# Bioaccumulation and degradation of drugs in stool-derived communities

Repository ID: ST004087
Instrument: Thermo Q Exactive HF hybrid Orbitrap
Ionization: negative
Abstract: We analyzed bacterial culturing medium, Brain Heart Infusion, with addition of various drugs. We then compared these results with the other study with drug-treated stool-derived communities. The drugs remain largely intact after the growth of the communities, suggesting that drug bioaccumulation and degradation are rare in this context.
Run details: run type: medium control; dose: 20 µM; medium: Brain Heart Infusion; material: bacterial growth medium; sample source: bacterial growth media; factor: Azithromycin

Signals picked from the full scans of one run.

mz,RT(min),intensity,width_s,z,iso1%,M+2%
319.039,0.42,1.9e5,3,-,-,-
128.959,0.42,1.8e5,7,-,-,-
206.082,0.42,1.8e5,3,-,-,-
165.074,0.42,1.3e5,21,-,-,-
202.050,0.42,1.3e5,3,-,-,-
150.055,0.42,1.5e6,4,1,9,-
204.066,0.42,1.4e6,2,-,-,-
149.024,0.42,1.3e6,2,-,-,-
141.001,0.42,1.3e6,2,-,-,-
172.040,0.42,1.3e6,2,-,-,-
164.035,0.42,1.1e6,2,-,-,-
180.066,0.42,1.1e6,2,-,-,-
123.008,0.42,1.0e6,2,-,-,-
146.045,0.42,9.3e5,15,-,-,-
223.020,0.42,8.0e5,2,-,-,-
299.161,0.42,7.5e5,2,-,-,-
184.134,0.42,7.5e5,2,-,-,-
214.108,0.42,7.3e5,2,-,-,-
172.080,0.42,6.9e5,1,-,-,-
313.177,0.42,6.8e5,2,-,-,-
241.010,0.42,6.6e5,2,-,-,-
276.124,0.42,6.5e5,2,-,-,-
209.004,0.42,6.5e5,2,-,-,-
135.044,0.42,6.3e5,2,-,-,-
459.280,0.42,5.7e5,2,-,-,-
191.013,0.42,5.6e5,2,-,-,-
228.160,0.42,5.3e5,2,-,-,-
155.873,0.42,4.6e5,2,-,-,-
214.145,0.42,4.3e5,2,-,-,-
205.029,0.42,4.0e5,2,-,-,-
273.017,0.42,4.0e5,4,-,-,-
341.208,0.42,3.6e5,1,-,-,-
132.029,0.42,3.6e5,9,-,-,-
260.096,0.42,3.5e5,1,-,-,-
255.026,0.42,3.3e5,3,-,-,-
262.145,0.42,3.3e5,2,-,-,-
199.108,0.42,3.1e5,5,-,-,-
237.035,0.42,3.0e5,2,-,-,-
287.033,0.42,2.7e5,3,-,-,-
219.008,0.42,2.6e5,2,-,-,-
262.109,0.42,2.3e5,1,-,-,-
333.018,0.42,2.2e5,4,-,-,-
141.016,0.42,2.2e5,2,-,-,-
163.039,0.42,2.2e5,3,-,-,-
173.093,0.42,2.1e5,2,-,-,-
193.098,0.42,2.1e5,2,-,-,-
315.028,0.42,2.0e5,3,-,-,-
301.012,0.42,2.0e5,4,-,-,-
269.006,0.42,2.0e5,3,-,-,-
192.066,0.42,1.9e5,3,-,-,-
271.021,0.42,1.9e5,4,-,-,-
251.015,0.42,1.9e5,2,-,-,-
337.030,0.42,1.8e5,5,-,-,-
171.007,0.42,1.8e5,3,-,-,-
204.993,0.42,1.7e5,2,-,-,-
265.031,0.42,1.7e5,2,-,-,-
317.006,0.42,1.6e5,3,-,-,-
240.124,0.42,1.6e5,8,-,-,-
283.021,0.42,1.6e5,4,-,-,-
349.013,0.42,1.5e5,4,-,-,-
173.023,0.42,1.5e5,3,-,-,-
253.030,0.42,1.5e5,3,-,-,-
319.002,0.42,1.5e5,5,-,-,-
345.038,0.42,1.4e5,3,-,-,-
152.996,0.42,1.4e5,19,-,-,-
200.071,0.42,1.4e5,2,-,-,-
199.097,0.42,1.3e5,2,-,-,-
303.028,0.42,1.3e5,5,-,-,-
297.037,0.42,1.3e5,2,-,-,-
160.040,0.42,1.3e5,4,-,-,-
144.991,0.43,1.1e6,3,-,-,-
191.019,0.43,1.0e6,2,-,-,-
186.040,0.43,1.0e6,2,-,-,-
277.184,0.43,9.6e5,2,1,16,-
217.018,0.43,9.2e5,2,-,-,-
226.018,0.43,8.7e5,2,-,-,-
181.050,0.43,8.6e5,2,-,-,-
428.186,0.43,8.6e5,2,-,-,-
153.022,0.43,8.6e5,2,-,-,-
172.991,0.43,8.3e5,2,-,-,-
79.956,0.43,8.1e5,2,-,-,-
174.056,0.43,8.0e5,3,-,-,-
291.200,0.43,6.9e5,2,1,23,-
153.019,0.43,6.8e5,2,-,-,-
176.997,0.43,6.8e5,2,-,-,-
137.024,0.43,6.7e5,2,-,-,-
215.038,0.43,6.7e5,2,-,-,-
235.926,0.43,6.5e5,2,-,-,-
224.935,0.43,6.5e5,2,-,-,-
249.985,0.43,6.1e5,2,-,-,-
159.007,0.43,5.9e5,2,-,-,-
128.996,0.43,5.7e5,3,-,-,-
109.029,0.43,5.3e5,2,-,-,-
354.240,0.43,5.2e5,2,-,-,-
201.022,0.43,5.1e5,2,-,-,-
249.153,0.43,5.0e5,2,-,-,-
305.216,0.43,4.7e5,2,-,-,-
92.995,0.43,4.6e5,2,-,-,-
299.919,0.43,4.2e5,2,-,-,-
230.013,0.43,4.0e5,2,-,-,-
179.035,0.43,3.9e5,3,-,-,-
329.234,0.43,3.6e5,2,-,-,-
239.997,0.43,3.2e5,2,-,-,-
426.968,0.43,3.0e5,3,-,-,-
188.002,0.43,3.0e5,2,-,-,-
212.002,0.43,2.9e5,2,-,-,-
230.946,0.43,2.8e5,2,-,-,-
336.859,0.43,2.6e5,2,-,-,-
239.015,0.43,2.6e5,2,-,-,-
311.169,0.43,2.4e5,4,-,-,-
157.871,0.43,2.4e5,2,-,-,-
331.022,0.43,2.3e5,2,-,-,-
267.010,0.43,2.2e5,2,-,-,-
207.008,0.43,2.2e5,2,-,-,-
221.024,0.43,2.0e5,3,-,-,-
319.232,0.43,1.9e5,2,-,-,-
313.032,0.43,1.8e5,2,-,-,-
176.071,0.43,1.7e5,3,-,-,-
259.192,0.43,1.7e5,2,-,-,-
236.999,0.43,1.7e5,4,-,-,-
299.016,0.43,1.6e5,3,-,-,-
175.002,0.43,1.6e5,4,-,-,-
257.005,0.43,1.6e5,5,-,-,-
386.173,0.43,1.6e5,2,-,-,-
165.066,0.43,1.5e5,4,-,-,-
281.025,0.43,1.5e5,3,-,-,-
363.029,0.43,1.5e5,3,-,-,-
319.022,0.43,1.4e5,3,-,-,-
351.029,0.43,1.4e5,2,-,-,-
321.018,0.43,1.4e5,17,-,-,-
268.130,0.43,1.4e5,2,-,-,-
325.185,0.43,1.3e5,5,-,-,-
248.961,0.43,1.3e5,7,-,-,-
157.011,0.43,1.3e5,2,-,-,-
183.848,0.44,9.6e5,2,-,-,-
185.845,0.44,6.8e5,2,-,-,-
165.019,0.44,4.0e5,3,-,-,-
252.948,0.44,2.5e5,3,-,-,-
80.964,0.44,1.8e5,2,-,-,-
214.050,0.44,1.5e5,4,-,-,-
175.061,0.44,8.9e5,3,-,-,-
213.070,0.44,8.3e5,6,-,-,-
167.046,0.44,2.5e5,2,-,-,-
119.975,0.44,1.5e5,2,-,-,-
247.120,0.44,1.4e5,3,-,-,-
128.948,0.45,8.1e5,2,-,-,-
130.943,0.45,6.4e5,3,-,-,-
173.926,0.45,3.6e5,3,-,-,-
180.899,0.45,3.6e5,3,-,-,-
139.006,0.45,1.6e5,2,-,-,-
277.062,0.45,1.6e5,2,-,-,-
136.909,0.45,1.5e5,3,-,-,-
437.291,0.45,1.4e5,3,-,-,-
129.975,0.45,1.4e5,3,-,-,-
292.107,0.45,1.4e5,2,-,-,-
94.994,0.46,1.3e6,4,-,-,-
187.861,0.46,8.9e5,3,-,-,-
242.013,0.46,7.0e5,3,-,-,-
123.008,0.46,6.8e5,3,-,-,-
189.858,0.46,5.6e5,3,-,-,-
164.836,0.46,5.3e5,3,-,-,-
129.019,0.46,4.8e5,3,-,-,-
255.822,0.46,4.0e5,2,-,-,-
257.819,0.46,3.9e5,3,-,-,-
232.931,0.46,3.7e5,13,1,20,-
146.965,0.46,3.7e5,3,-,-,-
151.051,0.46,2.9e5,4,-,-,-
225.061,0.46,2.7e5,5,-,-,-
256.131,0.46,2.1e5,5,-,-,-
248.922,0.46,2.1e5,3,-,-,-
229.937,0.46,1.8e5,12,-,-,-
170.870,0.46,1.5e5,4,-,-,-
195.811,0.46,1.5e5,2,-,-,-
377.086,0.46,1.5e5,2,-,-,-
119.946,0.46,1.5e5,2,-,-,-
259.816,0.46,1.4e5,3,-,-,-
221.903,0.46,1.4e5,6,-,-,-
116.928,0.47,9.9e5,5,-,-,-
215.033,0.47,4.7e5,4,-,-,-
167.931,0.47,3.3e5,3,-,-,-
115.003,0.47,3.1e5,3,-,-,-
198.150,0.47,2.9e5,2,-,-,-
362.876,0.47,2.6e5,4,-,-,-
204.028,0.47,2.0e5,4,-,-,-
240.911,0.47,1.8e5,3,-,-,-
210.113,0.47,1.7e5,5,-,-,-
159.011,0.47,1.6e5,6,-,-,-
217.029,0.47,1.6e5,5,-,-,-
231.089,0.47,1.4e6,5,1,12,-
214.087,0.47,1.2e6,2,1,18,-
222.113,0.47,5.7e5,3,-,-,-
256.192,0.47,2.8e5,2,-,-,-
102.956,0.47,2.0e5,2,-,-,-
128.959,0.47,1.9e5,5,-,-,-
208.098,0.48,1.1e6,3,1,14,-
173.081,0.48,9.7e5,2,-,-,-
172.080,0.48,8.1e5,2,-,-,-
184.134,0.48,8.0e5,2,-,-,-
140.985,0.48,3.0e5,4,-,-,-
198.059,0.48,2.8e5,2,-,-,-
274.109,0.48,1.7e5,3,-,-,-
216.070,0.48,1.7e5,2,-,-,-
159.102,0.49,1.3e6,3,1,8,-
138.055,0.49,1.1e6,2,-,-,-
228.160,0.49,1.1e6,2,-,-,-
313.177,0.49,1.0e6,2,-,-,-
276.124,0.49,7.8e5,2,1,13,-
189.040,0.49,5.1e5,5,-,-,-
262.109,0.49,4.2e5,2,-,-,-
112.040,0.49,3.8e5,2,-,-,-
131.070,0.49,3.7e5,2,-,-,-
194.082,0.49,3.5e5,3,-,-,-
158.064,0.49,3.4e5,2,-,-,-
285.071,0.49,2.8e5,3,-,-,-
170.118,0.49,2.8e5,2,-,-,-
152.071,0.49,2.0e5,5,-,-,-
349.153,0.49,1.5e5,2,-,-,-
284.114,0.49,1.4e5,2,-,-,-
116.071,0.49,1.4e6,14,-,-,-
268.080,0.49,1.2e6,2,1,11,-
226.108,0.49,8.4e5,3,1,16,-
260.096,0.49,6.6e5,2,-,-,-
115.039,0.49,5.2e5,3,-,-,-
128.107,0.49,4.3e5,3,-,-,-
256.098,0.49,3.2e5,3,-,-,-
258.051,0.49,3.1e5,2,-,-,-
325.966,0.49,3.0e5,3,-,-,-
186.040,0.49,2.6e5,2,-,-,-
206.064,0.49,2.4e5,2,-,-,-
171.066,0.49,2.2e5,6,-,-,-
325.176,0.49,2.1e5,2,-,-,-
380.156,0.49,2.0e5,3,-,-,-
327.963,0.49,1.9e5,2,-,-,-
157.086,0.49,1.9e5,2,-,-,-
249.018,0.49,1.7e5,8,-,-,-
306.036,0.49,1.6e5,2,-,-,-
369.167,0.49,1.6e5,2,-,-,-
214.145,0.50,1.2e6,2,1,11,-
401.193,0.50,8.1e5,2,1,17,-
212.093,0.50,6.1e5,4,-,-,-
341.021,0.50,6.0e5,3,-,-,-
283.076,0.50,4.4e5,2,-,-,-
182.118,0.50,3.5e5,3,-,-,-
300.018,0.50,3.2e5,3,-,-,-
154.050,0.50,3.0e5,6,-,-,-
423.175,0.50,2.9e5,2,-,-,-
500.261,0.50,2.8e5,2,-,-,-
248.093,0.50,2.7e5,3,-,-,-
242.082,0.50,2.4e5,2,-,-,-
168.102,0.50,2.2e5,6,-,-,-
347.161,0.50,1.9e5,3,-,-,-
353.101,0.50,1.8e5,2,-,-,-
169.050,0.50,1.8e5,5,-,-,-
266.140,0.50,1.7e5,2,-,-,-
415.245,0.50,1.6e5,2,-,-,-
295.015,0.50,1.5e5,3,-,-,-
310.986,0.50,1.4e5,3,-,-,-
335.138,0.50,1.3e5,2,-,-,-
239.140,0.51,1.4e6,4,1,14,-
190.087,0.51,8.1e5,5,-,-,-
262.145,0.51,8.0e5,3,1,20,-
178.050,0.51,4.0e5,5,-,-,-
387.178,0.51,2.8e5,3,-,-,-
269.060,0.51,2.2e5,3,-,-,-
332.136,0.51,2.1e5,2,-,-,-
355.020,0.51,1.9e5,7,-,-,-
125.060,0.51,1.8e5,2,-,-,-
201.090,0.51,1.6e5,3,-,-,-
232.065,0.51,1.5e5,5,-,-,-
139.039,0.51,1.4e5,4,-,-,-
401.229,0.51,8.4e5,3,1,21,-
156.012,0.51,8.0e5,3,-,-,-
153.022,0.51,5.7e5,2,-,-,-
145.086,0.51,5.1e5,3,-,-,-
387.214,0.51,4.0e5,2,-,-,-
269.114,0.51,3.6e5,6,-,-,-
314.123,0.51,3.3e5,2,-,-,-
248.129,0.51,3.1e5,3,-,-,-
138.019,0.51,2.9e5,8,-,-,-
268.117,0.51,2.8e5,3,-,-,-
201.113,0.51,2.4e5,3,-,-,-
435.214,0.51,2.3e5,2,-,-,-
216.088,0.51,2.2e5,5,-,-,-
239.997,0.51,2.2e5,2,-,-,-
236.105,0.51,2.0e5,3,-,-,-
341.135,0.51,2.0e5,3,-,-,-
327.005,0.51,1.7e5,5,-,-,-
331.133,0.51,1.5e5,2,-,-,-
311.169,0.51,1.4e5,16,-,-,-
401.266,0.51,1.3e5,2,-,-,-
162.055,0.52,1.0e6,7,-,-,-
172.061,0.52,9.5e5,3,-,-,-
285.146,0.52,9.1e5,5,1,14,-
197.045,0.52,8.5e5,7,1,9,-
174.059,0.52,3.7e5,7,-,-,-
231.160,0.52,2.9e5,3,-,-,-
256.119,0.52,2.6e5,3,-,-,-
194.045,0.52,2.1e5,9,-,-,-
179.001,0.52,1.6e5,3,-,-,-
99.925,0.52,1.5e5,12,-,-,-
333.146,0.52,1.4e5,5,-,-,-
246.117,0.52,1.4e5,3,-,-,-
226.054,0.52,1.3e5,3,-,-,-
343.049,0.53,1.1e6,2,1,17,31
157.050,0.53,6.4e5,3,-,-,-
255.171,0.53,6.2e5,5,1,14,-
244.098,0.53,5.9e5,4,1,15,-
163.039,0.53,5.1e5,3,-,-,-
391.034,0.53,5.0e5,2,-,-,-
199.058,0.53,4.7e5,3,-,-,-
194.996,0.53,4.4e5,2,-,-,-
370.068,0.53,3.6e5,2,-,-,-
230.996,0.53,3.5e5,4,-,-,-
269.187,0.53,2.4e5,4,-,-,-
119.975,0.53,2.1e5,2,-,-,-
272.114,0.53,2.0e5,2,-,-,-
267.135,0.53,2.0e5,5,-,-,-
154.070,0.53,2.0e5,3,-,-,-
237.124,0.53,1.9e5,5,-,-,-
127.951,0.53,1.8e5,2,-,-,-
213.994,0.53,1.8e5,3,-,-,-
181.061,0.53,1.8e5,5,-,-,-
79.956,0.53,1.6e5,3,-,-,-
363.028,0.53,1.5e5,3,-,-,-
187.097,0.53,1.4e6,2,-,-,-
128.948,0.53,9.2e5,2,-,-,-
354.240,0.53,8.0e5,4,1,16,-
225.124,0.53,7.8e5,5,1,13,-
230.082,0.53,5.9e5,6,-,-,-
224.093,0.53,5.8e5,6,-,-,-
152.035,0.53,4.5e5,3,-,-,-
93.034,0.53,4.2e5,5,-,-,-
259.192,0.53,3.9e5,2,-,-,-
253.119,0.53,3.3e5,3,-,-,-
253.002,0.53,2.5e5,2,-,-,-
232.101,0.53,2.3e5,4,-,-,-
254.103,0.53,2.3e5,5,-,-,-
289.156,0.53,2.2e5,6,-,-,-
388.225,0.53,2.1e5,3,-,-,-
396.214,0.53,2.1e5,3,-,-,-
199.097,0.53,1.7e5,2,-,-,-
352.188,0.53,1.5e5,6,-,-,-
250.120,0.53,1.3e5,4,-,-,-
238.108,0.54,1.4e6,6,1,14,-
271.130,0.54,9.4e5,7,1,16,36
139.003,0.54,6.6e5,4,-,-,-
110.024,0.54,4.8e5,2,-,-,-
214.072,0.54,4.5e5,6,-,-,-
512.148,0.54,4.4e5,2,-,-,-
177.040,0.54,4.4e5,5,-,-,-
143.034,0.54,2.9e5,3,-,-,-
292.119,0.54,2.5e5,7,-,-,-
182.045,0.54,2.4e5,2,-,-,-
271.999,0.54,2.1e5,3,-,-,-
464.163,0.54,2.1e5,2,-,-,-
302.140,0.54,2.0e5,5,-,-,-
223.109,0.54,1.9e5,6,-,-,-
157.067,0.54,1.8e5,3,-,-,-
194.988,0.54,1.7e5,8,-,-,-
466.160,0.54,1.7e5,2,-,-,-
239.104,0.54,1.5e5,6,-,-,-
179.071,0.54,1.5e5,4,-,-,-
263.113,0.54,1.3e5,2,-,-,-
61.987,0.55,6.5e5,2,-,-,-
283.130,0.55,4.2e5,6,-,-,-
273.088,0.55,3.6e5,6,-,-,-
188.897,0.55,3.5e5,2,-,-,-
166.050,0.55,3.4e5,6,-,-,-
297.145,0.55,3.2e5,5,-,-,-
329.233,0.55,3.0e5,3,-,-,-
358.166,0.55,2.8e5,3,-,-,-
340.224,0.55,2.6e5,6,-,-,-
190.894,0.55,2.2e5,2,-,-,-
299.198,0.55,2.1e5,4,-,-,-
242.103,0.55,1.9e5,5,-,-,-
319.167,0.55,1.8e5,4,-,-,-
202.928,0.55,1.7e5,3,-,-,-
278.103,0.55,1.7e5,8,-,-,-
355.092,0.55,1.7e5,3,-,-,-
227.103,0.55,1.6e5,11,-,-,-
369.144,0.55,1.6e5,2,-,-,-
99.044,0.55,1.5e5,3,-,-,-
203.129,0.55,1.4e5,3,-,-,-
114.092,0.55,1.4e5,6,-,-,-
271.167,0.56,9.3e5,6,1,13,-
126.019,0.56,7.2e5,2,-,-,-
173.081,0.56,6.5e5,3,-,-,-
355.128,0.56,4.2e5,3,-,-,-
309.146,0.56,3.8e5,3,-,-,-
143.071,0.56,2.4e5,4,-,-,-
241.156,0.56,2.3e5,7,-,-,-
164.986,0.56,2.3e5,6,-,-,-
290.104,0.56,1.9e5,8,-,-,-
385.160,0.56,1.8e5,3,-,-,-
396.250,0.56,1.6e5,2,-,-,-
322.177,0.56,1.5e5,6,-,-,-
245.094,0.56,1.5e5,3,-,-,-
330.135,0.56,6.2e5,2,-,-,-
242.013,0.56,6.1e5,3,-,-,-
283.166,0.56,2.3e5,7,-,-,-
